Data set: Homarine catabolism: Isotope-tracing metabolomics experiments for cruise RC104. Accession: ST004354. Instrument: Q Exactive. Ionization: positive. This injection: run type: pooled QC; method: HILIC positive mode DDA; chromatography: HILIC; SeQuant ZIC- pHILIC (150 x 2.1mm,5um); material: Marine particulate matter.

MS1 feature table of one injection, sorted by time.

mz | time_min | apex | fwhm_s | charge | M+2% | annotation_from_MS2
82.0143 | 18.62 | 8.9e4 | 7 | - | - |
195.9744 | 18.62 | 8.6e4 | 300 | - | - |
82.0143 | 18.88 | 8.2e4 | 6 | - | - |
102.0342 | 18.93 | 9.6e4 | 110 | - | - |
115.1232 | 18.98 | 1.1e5 | 392 | - | - |
95.0496 | 19.05 | 9.6e4 | 15 | - | - |
82.0144 | 19.17 | 9.3e4 | 16 | - | - |
95.0496 | 19.22 | 1.2e5 | 8 | - | - |
82.0144 | 19.38 | 1.0e5 | 18 | - | - |
339.2641 | 19.46 | 8.6e4 | 466 | - | - |
175.1190 | 19.57 | 4.1e5 | 35 | 1 | - | Arginine, C6H14N4O2 [M+H]+
95.0496 | 19.60 | 1.1e5 | 22 | - | - |
82.0143 | 19.60 | 9.3e4 | 7 | - | - |
74.0971 | 19.98 | 1.1e6 | 436 | - | - |
82.0143 | 20.03 | 9.7e4 | 26 | - | - |
82.0144 | 20.13 | 1.1e5 | 17 | - | - |
152.0473 | 20.15 | 1.3e5 | 788 | - | - |
95.0496 | 20.17 | 1.4e5 | 36 | - | - |
95.0496 | 20.43 | 1.3e5 | 14 | - | - |
95.0496 | 20.53 | 1.3e5 | 11 | - | - |
95.0496 | 20.72 | 1.3e5 | 9 | - | - |
82.0144 | 20.74 | 1.0e5 | 44 | - | - |
95.0496 | 20.88 | 1.2e5 | 7 | - | - |
95.0496 | 20.98 | 1.3e5 | 7 | - | - |
95.0496 | 21.17 | 1.4e5 | 13 | - | - |
82.0144 | 21.17 | 9.4e4 | 13 | - | - |
82.0144 | 21.36 | 9.7e4 | 6 | - | - |
95.0496 | 21.39 | 1.6e5 | 12 | - | - |
82.0144 | 21.51 | 9.7e4 | 20 | - | - |
95.0496 | 21.56 | 1.5e5 | 14 | - | - |
82.0144 | 21.86 | 1.0e5 | 18 | - | - |
95.0496 | 21.91 | 1.6e5 | 24 | - | - |
95.0496 | 22.15 | 1.7e5 | 8 | - | - |
82.0144 | 22.15 | 1.0e5 | 13 | - | - |
82.0144 | 22.40 | 9.6e4 | 12 | - | - |
95.0496 | 22.55 | 1.8e5 | 27 | - | - |
82.0144 | 22.58 | 1.1e5 | 10 | - | - |
87.0922 | 22.67 | 5.9e5 | 441 | - | - |
143.0396 | 22.86 | 6.0e5 | 371 | - | - |
95.0496 | 22.90 | 2.2e5 | 16 | - | - |
95.0496 | 23.00 | 2.4e5 | 7 | - | - |
247.9831 | 23.00 | 7.2e4 | 318 | - | - |
135.0475 | 23.07 | 7.2e4 | 4 | - | - |
142.0517 | 23.12 | 1.8e5 | 535 | - | - |
125.0380 | 23.14 | 6.3e5 | 533 | - | - |
181.0309 | 23.14 | 1.6e5 | 68 | - | - |
124.0413 | 23.16 | 5.1e5 | 535 | - | - |
155.9819 | 23.16 | 1.9e5 | 119 | 1 | - |
195.9744 | 23.16 | 8.2e4 | 187 | - | - |
130.9330 | 23.16 | 7.6e4 | 68 | - | - |
124.0438 | 23.18 | 1.9e5 | 532 | - | - |
141.0508 | 23.28 | 1.4e6 | 535 | - | - |
182.0237 | 23.31 | 1.8e5 | 546 | - | - |
166.0462 | 23.33 | 3.4e5 | 100 | 1 | 15 |
143.0484 | 23.33 | 2.1e5 | 526 | - | - |
157.0285 | 23.33 | 1.3e5 | 548 | - | - |
171.9594 | 23.33 | 8.7e4 | 498 | - | - |
97.9918 | 23.45 | 1.8e6 | 400 | - | - |
119.0398 | 23.47 | 3.0e5 | 249 | - | - |
140.9972 | 23.47 | 8.6e4 | 80 | - | - |
120.0238 | 23.59 | 2.0e5 | 77 | - | - |
118.0352 | 23.59 | 1.2e5 | 61 | - | - |
100.0248 | 23.61 | 5.5e5 | 62 | 1 | 16 |
82.0144 | 23.61 | 2.0e5 | 78 | - | - |
116.0022 | 23.63 | 2.9e5 | 78 | - | - |
259.1474 | 23.70 | 4.4e5 | 306 | 1 | 6 |
220.9196 | 23.70 | 7.6e4 | 19 | - | - |
260.9120 | 23.73 | 7.5e4 | 13 | 1 | 10 |
122.0065 | 23.88 | 5.9e5 | 27 | - | - |
140.9714 | 23.90 | 2.1e5 | 29 | 1 | - |
102.0342 | 23.90 | 1.3e5 | 226 | - | - |
163.0328 | 23.90 | 8.7e4 | 25 | 1 | 13 |
137.9838 | 23.92 | 3.6e5 | 26 | - | - |
124.0040 | 23.94 | 7.7e4 | 36 | - | - |
136.9498 | 23.96 | 2.5e5 | 33 | - | - |
121.9733 | 23.96 | 9.8e4 | 22 | - | - |
122.9699 | 23.96 | 9.5e4 | 29 | - | - |
162.9290 | 23.99 | 7.2e5 | 30 | - | - |
96.9578 | 23.99 | 3.3e5 | 28 | - | - |
203.9556 | 24.01 | 2.2e5 | 29 | - | - |
120.9724 | 24.03 | 6.9e5 | 32 | - | - |
180.9639 | 24.03 | 1.9e5 | 28 | - | - |
119.0687 | 24.03 | 1.3e5 | 269 | - | - |
128.9274 | 24.05 | 8.0e4 | 8 | - | - |
94.5460 | 24.05 | 7.6e4 | 41 | - | - |
484.8955 | 24.06 | 1.5e5 | 25 | - | - |
128.9801 | 24.06 | 1.2e5 | 13 | - | - |
206.9433 | 24.06 | 8.7e4 | 22 | - | - |
188.9416 | 24.08 | 1.6e5 | 23 | - | - |
128.5761 | 24.08 | 1.4e5 | 4 | - | - |
202.9216 | 24.09 | 9.4e5 | 37 | - | - |
242.9140 | 24.09 | 8.1e4 | 19 | - | - |
227.9372 | 24.11 | 9.2e4 | 41 | - | - |
84.0562 | 24.13 | 1.5e5 | 76 | - | - |
95.0443 | 24.15 | 1.1e5 | 6 | - | - |
293.9087 | 24.15 | 9.4e4 | 17 | - | - |
128.8764 | 24.17 | 2.7e5 | 6 | - | - |
129.0301 | 24.17 | 1.8e5 | 9 | - | - |
128.9263 | 24.17 | 1.4e5 | 7 | - | - |
352.8755 | 24.17 | 9.5e4 | 35 | - | - |
